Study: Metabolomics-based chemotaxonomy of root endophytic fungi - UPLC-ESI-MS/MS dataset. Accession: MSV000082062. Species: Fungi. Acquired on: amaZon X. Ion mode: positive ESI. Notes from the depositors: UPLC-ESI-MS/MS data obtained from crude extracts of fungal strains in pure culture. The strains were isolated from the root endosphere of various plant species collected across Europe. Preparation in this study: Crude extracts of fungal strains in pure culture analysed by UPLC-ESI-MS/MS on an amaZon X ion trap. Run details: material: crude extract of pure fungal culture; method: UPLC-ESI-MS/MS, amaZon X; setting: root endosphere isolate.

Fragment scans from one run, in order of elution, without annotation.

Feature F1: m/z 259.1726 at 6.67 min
189.135 [100]
190.941 [85]
203.178 [38]
214.927 [10]
240.976 [93]
243.834 [33]

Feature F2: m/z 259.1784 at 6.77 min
172.904 [22]
186.944 [24]
189.181 [22]
190.928 [38]
197.050 [25]
202.959 [26]
203.181 [68]
213.012 [39]
218.022 [50]
231.018 [71]
235.741 [64]
239.053 [50]
240.928 [100]
241.086 [24]

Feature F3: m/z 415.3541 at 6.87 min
171.117 [3]
199.087 [10]
210.138 [2]
217.097 [6]
238.137 [10]
302.108 [100]
303.096 [17]
312.143 [68]
313.148 [13]
330.124 [9]
331.139 [3]
358.166 [7]
359.153 [2]
397.213 [5]

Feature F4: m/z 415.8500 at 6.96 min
134.091 [7]
191.094 [2]
199.055 [2]
219.065 [11]
238.121 [4]
256.101 [2]
302.126 [17]
303.089 [6]
304.106 [100]
312.131 [9]
314.196 [3]
329.142 [2]
360.221 [5]
399.251 [2]

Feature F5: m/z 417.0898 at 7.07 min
211.978 [10]
233.066 [12]
238.126 [11]
302.086 [49]
303.097 [12]
304.131 [100]
312.093 [39]
313.146 [10]
356.175 [8]
358.103 [40]
371.221 [11]
399.095 [14]
400.170 [72]
401.204 [11]

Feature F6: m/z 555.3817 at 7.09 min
295.114 [20]
317.082 [24]
319.106 [36]
423.179 [25]
461.062 [27]
467.209 [21]
493.485 [25]
511.255 [100]
512.214 [37]
524.192 [23]
535.140 [30]
536.196 [90]
537.127 [84]
539.098 [22]

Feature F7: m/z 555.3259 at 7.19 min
393.073 [26]
415.174 [18]
449.232 [48]
466.060 [27]
467.121 [26]
470.679 [19]
511.233 [100]
512.241 [40]
518.005 [23]
536.206 [57]
537.146 [47]
538.135 [75]
539.118 [24]
553.297 [32]

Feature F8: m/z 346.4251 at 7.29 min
187.111 [6]
194.049 [11]
248.081 [10]
287.093 [6]
291.169 [5]
300.167 [9]
302.109 [100]
303.113 [13]
309.141 [9]
311.158 [8]
318.264 [6]
327.122 [41]
328.121 [83]
329.165 [41]

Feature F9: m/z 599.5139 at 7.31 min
311.077 [65]
312.047 [19]
319.082 [100]
320.104 [25]
335.092 [17]
481.241 [19]
531.069 [33]
555.186 [63]
556.250 [21]
557.165 [17]
579.113 [22]
580.284 [16]
581.187 [24]
583.256 [19]

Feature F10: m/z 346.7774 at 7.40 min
161.131 [3]
187.130 [3]
189.150 [2]
201.066 [4]
231.114 [2]
287.185 [3]
301.118 [2]
302.144 [10]
309.148 [3]
311.190 [6]
327.182 [13]
328.179 [8]
329.173 [19]
330.183 [100]

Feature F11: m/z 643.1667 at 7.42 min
325.086 [37]
341.077 [100]
557.131 [9]
581.222 [14]
599.271 [48]
600.220 [19]
623.271 [11]
623.936 [12]
624.182 [10]
625.064 [8]
626.024 [9]
627.140 [21]
640.841 [23]
641.263 [9]

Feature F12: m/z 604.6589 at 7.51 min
216.046 [31]
326.129 [40]
370.128 [82]
371.106 [23]
454.119 [29]
460.183 [35]
461.185 [24]
474.174 [47]
492.222 [100]
493.152 [40]
510.204 [30]
528.197 [29]
586.250 [60]
587.224 [38]

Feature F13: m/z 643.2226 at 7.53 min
323.102 [17]
325.117 [13]
341.092 [100]
342.083 [15]
383.079 [12]
555.316 [12]
581.163 [28]
582.258 [12]
599.220 [32]
600.387 [10]
601.196 [12]
623.157 [16]
624.337 [20]
626.627 [12]

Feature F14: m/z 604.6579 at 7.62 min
225.130 [19]
301.125 [38]
326.158 [30]
341.112 [31]
370.156 [45]
371.173 [19]
460.165 [22]
461.172 [24]
492.231 [51]
569.146 [32]
585.109 [43]
586.225 [37]
587.174 [100]
588.153 [18]

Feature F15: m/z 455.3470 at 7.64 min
151.087 [9]
233.056 [35]
234.065 [11]
245.043 [23]
259.061 [6]
269.106 [7]
287.079 [100]
288.066 [17]
305.116 [38]
339.040 [8]
340.107 [6]
341.116 [25]
419.239 [9]
437.187 [13]

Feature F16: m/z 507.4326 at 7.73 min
202.939 [7]
297.073 [13]
298.086 [5]
313.156 [4]
315.066 [6]
316.088 [4]
341.090 [80]
342.119 [18]
383.121 [18]
445.186 [5]
463.138 [6]
489.204 [100]
490.222 [19]
491.249 [9]

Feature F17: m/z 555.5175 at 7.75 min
318.108 [16]
424.163 [26]
464.239 [19]
476.211 [43]
477.166 [30]
493.232 [16]
500.190 [35]
501.232 [28]
511.219 [18]
518.241 [62]
519.263 [17]
536.220 [100]
537.195 [69]
538.275 [17]

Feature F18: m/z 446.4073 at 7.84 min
140.053 [68]
201.153 [46]
228.044 [43]
261.117 [57]
272.022 [37]
273.064 [74]
288.106 [79]
289.087 [53]
303.149 [37]
312.101 [51]
391.147 [78]
410.143 [36]
428.175 [100]
429.152 [36]

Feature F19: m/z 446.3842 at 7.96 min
252.055 [12]
288.125 [35]
357.133 [14]
382.166 [29]
391.089 [11]
392.119 [49]
410.174 [67]
411.109 [15]
418.184 [35]
419.215 [19]
427.233 [18]
428.159 [100]
429.165 [38]
430.226 [16]

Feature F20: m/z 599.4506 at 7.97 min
217.112 [23]
309.221 [25]
319.117 [100]
343.054 [25]
499.301 [24]
511.197 [40]
531.168 [30]
545.311 [37]
555.247 [80]
556.121 [33]
563.334 [65]
564.416 [26]
580.336 [40]
581.156 [76]

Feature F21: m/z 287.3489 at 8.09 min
139.001 [17]
165.047 [100]
169.107 [12]
199.122 [12]
201.078 [11]
205.075 [15]
209.116 [21]
211.099 [15]
227.086 [17]
231.073 [14]
237.077 [12]
241.120 [19]
255.099 [22]
269.124 [11]

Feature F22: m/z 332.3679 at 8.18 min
135.151 [10]
154.048 [14]
164.024 [13]
180.041 [13]
182.017 [49]
198.048 [10]
210.052 [17]
264.076 [12]
277.100 [27]
289.085 [25]
304.154 [100]
305.142 [20]
314.118 [76]
315.146 [17]

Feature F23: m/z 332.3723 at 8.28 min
135.082 [8]
153.982 [12]
163.988 [9]
180.044 [13]
182.004 [43]
210.006 [10]
224.065 [8]
264.093 [10]
277.091 [24]
289.108 [20]
304.121 [100]
305.093 [15]
314.132 [59]
315.160 [11]

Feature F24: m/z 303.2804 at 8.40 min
121.113 [13]
155.037 [23]
163.109 [56]
181.045 [53]
189.100 [18]
207.093 [14]
221.071 [12]
225.114 [17]
247.043 [22]
248.042 [100]
249.072 [12]
253.067 [16]
257.133 [15]
259.139 [37]

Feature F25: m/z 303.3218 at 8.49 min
155.021 [29]
163.089 [54]
180.973 [52]
195.018 [15]
199.184 [14]
225.117 [21]
233.008 [18]
247.035 [16]
248.078 [100]
257.138 [18]
259.106 [32]
271.149 [13]
275.148 [16]
285.135 [19]

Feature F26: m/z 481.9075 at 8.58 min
163.086 [12]
248.085 [13]
303.111 [100]
304.141 [17]
319.062 [11]
330.138 [23]
341.960 [6]
346.180 [13]
348.739 [7]
371.727 [8]
372.939 [12]
381.156 [11]
381.316 [8]
382.013 [6]

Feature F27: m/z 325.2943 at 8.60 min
243.022 [60]
268.804 [25]
281.115 [41]
297.116 [58]
297.990 [35]
303.101 [74]
304.928 [25]
315.897 [27]
319.386 [47]
320.023 [75]
321.054 [100]
321.773 [49]
321.995 [24]
323.177 [42]

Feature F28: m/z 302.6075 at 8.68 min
153.033 [18]
154.985 [17]
163.113 [78]
181.032 [53]
189.072 [24]
195.002 [16]
225.094 [19]
229.120 [15]
233.077 [15]
247.060 [30]
248.033 [100]
253.085 [17]
257.092 [53]
259.156 [34]

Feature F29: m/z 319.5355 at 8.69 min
151.116 [1]
207.129 [3]
215.148 [1]
221.103 [2]
223.036 [2]
229.085 [2]
246.063 [3]
257.103 [2]
264.147 [1]
275.033 [1]
287.147 [2]
301.109 [100]
302.090 [19]
303.069 [2]

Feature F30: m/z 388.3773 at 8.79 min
166.091 [1]
192.085 [3]
194.065 [1]
208.079 [4]
220.044 [2]
289.124 [2]
324.190 [1]
342.196 [38]
343.178 [7]
360.190 [100]
361.178 [27]
362.167 [3]
370.175 [4]
371.151 [1]
